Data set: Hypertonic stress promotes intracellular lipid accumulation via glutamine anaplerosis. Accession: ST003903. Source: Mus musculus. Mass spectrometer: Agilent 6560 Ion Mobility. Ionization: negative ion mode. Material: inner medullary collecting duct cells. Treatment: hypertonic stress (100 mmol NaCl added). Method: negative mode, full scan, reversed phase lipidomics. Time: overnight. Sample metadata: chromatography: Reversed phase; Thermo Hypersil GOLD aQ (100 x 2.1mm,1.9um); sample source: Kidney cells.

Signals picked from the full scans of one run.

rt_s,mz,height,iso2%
1171,423.0110,1.9e4,-
1171,387.0151,1.7e4,-
1171,453.0155,1.5e4,-
1171,403.0124,1.5e4,-
1171,517.0210,1.4e4,-
1171,305.0201,1.4e4,-
1171,251.0005,1.1e4,-
1172,971.0603,1.1e4,-
1172,199.0004,8.7e3,-
1173,725.0409,1.5e4,-
1173,541.0257,1.5e4,-
1173,769.0458,1.4e4,-
1173,264.9912,1.3e4,-
1173,265.0082,9.9e3,-
1174,1141.0779,9.2e3,-
1174,313.2378,8.1e3,-
1174,1205.0815,7.6e3,-
1175,369.0035,1.8e4,-
1175,377.0092,1.4e4,-
1175,343.0052,1.4e4,-
1175,209.0032,1.3e4,-
1176,242.9903,1.8e4,-
1176,587.0278,1.5e4,-
1176,283.0037,1.4e4,-
1176,1035.0668,1.0e4,-
1176,260.9957,9.5e3,-
1176,261.0140,7.5e3,-
1177,597.0292,1.5e4,-
1177,617.0314,1.4e4,-
1177,219.0034,9.8e3,-
1178,321.0077,1.6e4,-
1178,250.9942,1.1e4,-
1178,216.9918,1.1e4,-
1179,823.0491,1.3e4,-
1180,961.0565,9.7e3,-
1182,337.0087,1.4e4,-
1182,304.9974,1.4e4,-
1182,255.0053,1.2e4,-
1182,292.9973,1.0e4,-
1183,443.0165,1.4e4,-
1183,266.9990,1.2e4,-
1184,775.0456,1.4e4,-
1184,1177.0771,9.0e3,-
1185,359.0027,1.9e4,-
1185,357.0046,1.8e4,-
1185,633.0334,1.5e4,-
1185,238.9950,8.3e3,-
1186,305.0060,1.3e4,-
1187,305.0204,1.1e4,-
1187,279.0037,1.1e4,-
1189,441.0113,1.5e4,-
1189,663.0345,1.4e4,-
1190,445.0140,1.6e4,-
1190,687.0384,1.4e4,-
1190,369.0340,1.1e4,-
1190,251.0021,1.1e4,-
1190,243.0042,9.1e3,-
1191,437.0180,1.9e4,-
1191,244.9958,1.4e4,-
1191,293.0006,9.6e3,-
1191,1235.0851,8.0e3,-
1192,254.9941,1.4e4,-
1192,271.0035,1.1e4,-
1192,127.0399,9.2e3,-
1192,1432.0313,8.1e3,-
1192,146.9883,7.7e3,-
1193,339.0071,2.0e4,-
1193,361.0089,1.5e4,-
1193,623.0332,1.4e4,-
1193,336.9990,1.4e4,-
1193,337.0278,1.2e4,-
1194,435.0140,1.6e4,-
1194,375.0090,1.3e4,-
1194,837.0506,1.3e4,-
1195,385.0093,1.4e4,-
1195,303.0040,1.3e4,-
1195,218.9979,1.0e4,-
1195,210.9999,9.1e3,-
1196,242.9886,1.6e4,-
1196,264.9911,1.3e4,-
1197,233.0040,9.5e3,-
1198,399.0121,1.6e4,-
1198,251.0041,1.0e4,-
1198,1175.0794,8.0e3,-
1200,230.9979,1.3e4,-
1202,741.0421,1.4e4,-
1202,251.0100,9.2e3,-
1203,221.0029,7.7e3,-
1204,212.9971,1.0e4,-
1204,1069.0712,9.9e3,-
1204,265.0089,9.6e3,-
1205,285.0006,1.5e4,-
1205,273.0091,1.4e4,-
1205,260.9992,1.1e4,-
1205,250.9943,9.9e3,-
1207,313.2380,8.6e3,-
1208,439.0141,1.4e4,-
1208,329.1605,1.1e4,-
1208,1195.0813,8.0e3,-
1208,271.0179,7.7e3,-
